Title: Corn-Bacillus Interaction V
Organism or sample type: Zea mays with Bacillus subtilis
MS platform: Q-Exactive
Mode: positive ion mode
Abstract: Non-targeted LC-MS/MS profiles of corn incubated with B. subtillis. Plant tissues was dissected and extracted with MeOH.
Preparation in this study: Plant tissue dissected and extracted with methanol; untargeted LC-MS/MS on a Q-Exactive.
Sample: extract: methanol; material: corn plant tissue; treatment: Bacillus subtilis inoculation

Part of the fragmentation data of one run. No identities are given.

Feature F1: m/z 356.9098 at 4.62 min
80.9485:8 90.9767:100 124.0876:4 139.1279:4 194.1498:4 216.9029:4 220.9347:78 288.9211:26 348.8225:4

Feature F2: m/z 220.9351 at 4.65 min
84.9605:2 90.9767:100 91.0552:11 116.0026:3 119.0494:29 135.0458:9 145.0672:2 161.0974:2 163.0413:21 163.0776:11 178.1227:38 180.0670:2

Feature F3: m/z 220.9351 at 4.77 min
82.9960:2 84.9605:4 87.0445:2 90.9767:100 91.0550:10 111.9690:3 119.0493:34 127.8730:2 135.0455:5 145.0666:2 153.9822:3 157.9758:4 163.0392:29 163.0777:11 178.1226:31 180.0667:2 198.9804:2

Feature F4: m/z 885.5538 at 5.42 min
86.0975:7 97.1020:2 146.9828:4 184.0734:37 283.0187:27 333.1559:5 474.2095:3 475.2209:7 519.2411:11 520.2493:2 547.2346:77 548.2374:26 549.2508:2 579.2632:9 580.2690:2 606.2490:10 607.1604:3 607.2555:100 608.2587:45 609.2731:8 701.6562:2 857.5721:4

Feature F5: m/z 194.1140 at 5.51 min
89.0598:1 90.9478:1 95.0492:3 107.0491:4 111.9685:2 113.9638:20 122.0600:1 131.9743:10 135.0441:54 135.0918:1 136.0476:5 136.0870:1 140.0703:1 149.0599:2 150.0551:14 154.9905:1 167.0703:3 178.0500:21 194.1176:100

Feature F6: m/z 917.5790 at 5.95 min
458.2181:7 479.2528:6 502.2449:5 503.2527:7 537.2593:7 547.2448:6 551.2656:100 552.2704:58 553.2746:9 561.2497:9 579.2589:14 580.2722:6 590.2502:8 607.2670:7 621.2720:43 622.2758:17 623.2677:6 637.2788:5 638.2743:8 639.2811:44 640.2839:19 917.5743:15

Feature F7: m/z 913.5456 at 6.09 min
317.0571:3 445.2081:14 446.2125:9 459.2251:8 460.2263:3 473.2310:36 474.2381:18 495.2382:36 496.2516:12 517.2212:100 518.2263:79 519.2316:27 520.2446:4 531.2453:11 559.2398:9 573.2588:12 590.2612:11 591.2584:54 592.2611:31 635.2469:49 636.2603:12 913.5389:25

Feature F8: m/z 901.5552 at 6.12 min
499.2127:15 517.2233:21 518.2287:11 529.2238:14 531.2397:19 532.2429:8 545.2183:66 546.2215:27 559.2351:8 561.2273:7 562.2164:8 563.2725:19 564.2738:9 573.2130:20 591.2625:37 592.2648:16 605.2398:100 606.2426:43 621.2351:25 622.2365:22 623.2686:34 624.2722:13

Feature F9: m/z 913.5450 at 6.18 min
445.1992:17 446.2108:6 459.2160:16 473.2307:49 474.2367:15 495.2385:34 496.2404:11 517.2213:100 518.2269:71 519.2325:28 531.2440:10 546.2656:5 559.2427:11 573.2480:16 574.2582:6 590.2484:15 591.2574:73 592.2641:25 635.2480:64 636.2515:30 869.5757:6 913.5444:45

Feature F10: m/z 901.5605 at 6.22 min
485.2336:11 499.2122:13 503.2478:9 515.2459:13 517.2228:15 529.2230:14 531.2392:40 532.2424:16 545.2178:67 546.2208:27 559.2341:16 563.2689:35 564.2709:16 573.2129:17 591.2607:72 592.2645:32 605.2397:100 606.2426:41 621.2338:13 622.2607:10 623.2609:31 624.2651:14

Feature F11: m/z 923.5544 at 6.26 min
508.1990:1 522.2127:2 537.1489:3 537.2263:100 538.2292:43 539.2329:6 551.2050:15 552.2101:7 556.2093:4 569.2319:3 570.2289:1 581.2195:1 595.2056:3 601.2498:2 613.2422:12 614.2483:4 627.2205:5 629.2390:4 645.2524:28 646.2630:13 647.2717:1 923.5596:19

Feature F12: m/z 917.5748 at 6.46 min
465.2391:28 480.2567:15 503.2443:69 504.2498:33 521.2550:29 547.2423:25 551.2764:9 552.2739:34 561.2568:15 565.2469:68 566.2603:22 579.2595:77 580.2657:41 589.2540:10 607.2675:26 608.2636:7 621.2721:33 622.2782:11 639.2831:100 640.2839:44 885.5757:8 917.5726:43

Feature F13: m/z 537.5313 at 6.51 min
91.0590:1 105.0705:1 115.8958:1 119.0866:2 126.1701:1 129.9890:1 145.1024:2 185.0112:1 281.2949:35 282.2834:100 283.2817:23 299.3051:26 300.3136:6 390.9572:1

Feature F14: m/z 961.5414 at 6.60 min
223.8563:1 411.0406:1 479.1324:1 539.1667:4 539.2415:100 540.2451:38 541.2509:2 561.2272:16 562.2377:6 615.2723:7 616.2706:2 619.2401:8 893.5534:13 894.5511:10 915.5514:6 916.5444:3

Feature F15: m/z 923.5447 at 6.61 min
146.0951:3 213.8336:3 274.1200:3 496.9111:3 537.2272:100 538.2305:42 539.2427:4 551.2056:8 556.2028:6 569.2374:5 570.2330:3 581.2232:5 595.2047:6 596.2057:5 613.2352:16 629.2396:6 645.2427:76 646.2504:28 647.2565:4 755.4676:4 856.0188:3 923.5497:38

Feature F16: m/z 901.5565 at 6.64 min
253.1361:6 499.2210:12 517.2234:25 529.2325:12 531.2415:27 532.2496:10 535.2471:13 545.2181:42 546.2217:21 547.2333:19 563.2711:35 564.2748:14 573.2149:20 591.2635:34 592.2684:17 605.2418:45 606.2437:23 607.2552:8 622.2787:6 623.2701:100 624.2736:49 625.2849:14

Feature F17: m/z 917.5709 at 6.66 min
465.2360:25 503.2444:99 504.2459:40 521.2644:24 530.2380:21 547.2321:32 552.2850:27 553.2845:18 561.2494:47 565.2440:68 566.2611:30 579.2604:77 580.2698:39 589.2446:35 607.2534:55 621.2728:99 622.2722:33 623.2637:23 639.2808:100 640.2924:20 885.5511:35 886.5692:24

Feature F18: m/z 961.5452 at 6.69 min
124.0819:1 510.2117:3 538.2386:1 539.1636:4 539.2416:100 540.2445:42 541.2473:5 560.2244:3 561.2241:20 562.2305:7 605.2208:1 615.2584:6 616.2714:3 619.2392:3 620.2451:1 893.5543:12 894.5574:9 895.5714:3 915.5574:3 916.5619:3

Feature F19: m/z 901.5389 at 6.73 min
83.0864:12 224.0963:13 253.1384:34 279.1147:10 297.1276:25 503.2523:10 517.2308:14 535.2452:11 537.2567:23 538.2664:24 545.2283:38 547.2466:45 563.2582:32 565.2558:12 573.2227:12 591.2419:45 605.2512:39 606.2463:20 607.2593:12 623.2690:100 624.2573:47 625.2843:40

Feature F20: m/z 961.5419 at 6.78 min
510.2116:3 511.2130:1 538.2450:3 539.1634:3 539.2418:100 540.2452:37 541.2459:5 560.2233:2 561.2248:16 562.2264:6 605.2228:2 615.2595:6 619.2347:4 620.2427:2 893.5582:11 894.5607:10 895.5741:2 915.5500:3 916.5512:3

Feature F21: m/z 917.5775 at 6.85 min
465.2383:21 479.2542:15 503.2447:100 504.2476:33 520.2527:8 521.2646:24 547.2360:28 548.2436:14 552.2748:39 553.2887:18 565.2459:77 566.2491:29 579.2604:84 580.2629:41 581.2719:15 606.2564:15 607.2546:53 608.2573:27 639.2813:76 640.2892:27 885.5524:51 886.5560:42

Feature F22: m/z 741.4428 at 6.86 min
81.0701:18 83.0861:3 85.1017:4 89.0606:3 95.0866:11 102.0686:4 109.1022:4 124.9375:50 142.9502:24 195.0044:8 306.2800:24 307.2858:5 308.2974:5 337.2787:3 461.2035:100 462.2068:28 551.5145:12 552.5155:9 599.5154:11 600.5070:4 685.2130:4 741.4444:97

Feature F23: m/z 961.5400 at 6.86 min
510.2100:2 538.2371:1 539.1635:4 539.2414:100 540.2443:38 541.2571:4 560.2230:1 561.2241:14 562.2265:6 605.2201:1 615.2598:5 616.2705:2 619.2427:4 893.5557:10 894.5573:8 915.5526:3 916.5657:3

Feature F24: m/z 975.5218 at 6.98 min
99.8847:3 112.8734:3 248.8651:5 285.9204:4 355.9927:3 525.2364:17 553.2209:100 554.2266:38 575.2093:11 629.2437:7 633.2164:5 732.4827:4 738.8033:4 907.5407:7 908.5602:8

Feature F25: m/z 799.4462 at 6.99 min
81.0705:2 89.0602:2 102.0681:5 117.0921:4 124.0816:2 133.0874:3 146.0954:7 146.9835:3 156.9639:19 168.1085:2 184.0753:4 196.9982:7 301.2162:12 325.2135:4 451.2293:7 453.2467:10 469.2971:2 475.2181:18 476.2287:3 731.4594:100 732.4632:47 733.4681:13
